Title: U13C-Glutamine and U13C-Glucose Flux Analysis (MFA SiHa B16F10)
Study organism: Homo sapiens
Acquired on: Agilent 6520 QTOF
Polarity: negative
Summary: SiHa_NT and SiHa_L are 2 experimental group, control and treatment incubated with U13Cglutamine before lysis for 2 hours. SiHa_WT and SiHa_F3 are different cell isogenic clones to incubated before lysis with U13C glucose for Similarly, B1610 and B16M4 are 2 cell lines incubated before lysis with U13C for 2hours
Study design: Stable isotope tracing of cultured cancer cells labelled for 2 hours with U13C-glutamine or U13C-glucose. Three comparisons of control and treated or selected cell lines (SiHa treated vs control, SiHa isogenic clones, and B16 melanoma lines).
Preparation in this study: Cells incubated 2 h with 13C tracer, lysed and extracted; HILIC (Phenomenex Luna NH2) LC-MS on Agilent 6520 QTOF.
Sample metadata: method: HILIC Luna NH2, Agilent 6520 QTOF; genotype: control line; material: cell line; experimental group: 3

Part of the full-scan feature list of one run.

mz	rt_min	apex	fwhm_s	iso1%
461.285	19.20	1.2e3	28	-
326.843	19.20	1.1e3	31	-
348.837	19.22	2.0e3	43	-
230.905	19.23	1.4e3	11	-
271.881	19.25	1.9e3	35	-
193.052	19.25	1.5e3	18	-
193.904	19.25	1.2e3	20	-
235.180	19.28	1.2e3	60	-
308.881	19.30	2.0e3	7	-
249.019	19.30	2.0e3	24	-
252.861	19.33	1.5e3	12	-
449.290	19.35	1.7e3	28	-
374.852	19.35	1.2e3	57	-
255.231	19.35	1.1e3	8	-
380.011	19.35	1.1e3	13	-
308.837	19.37	3.9e3	155	-
211.913	19.37	1.7e3	49	-
176.926	19.38	2.4e3	18	-
447.274	19.38	1.4e3	48	-
177.039	19.42	1.5e3	23	-
403.554	19.42	1.2e3	24	-
247.036	19.47	2.9e3	25	-
196.991	19.47	1.5e3	10	-
332.863	19.47	1.4e3	8	-
208.072	19.47	1.1e3	8	-
253.020	19.48	2.2e3	225	-
351.950	19.48	1.5e3	10	-
384.962	19.48	1.4e3	11	-
366.990	19.50	3.9e3	23	-
338.989	19.50	2.2e3	23	-
341.999	19.50	1.1e3	20	-
318.885	19.50	1.1e3	12	-
211.080	19.50	1.1e3	11	-
344.020	19.52	2.4e3	16	-
308.076	19.53	1.6e3	40	-
416.267	19.53	1.3e3	25	-
404.975	19.53	1.1e3	14	-
376.943	19.57	1.1e3	25	-
195.034	19.58	1.4e3	12	-
216.019	19.58	1.2e3	24	-
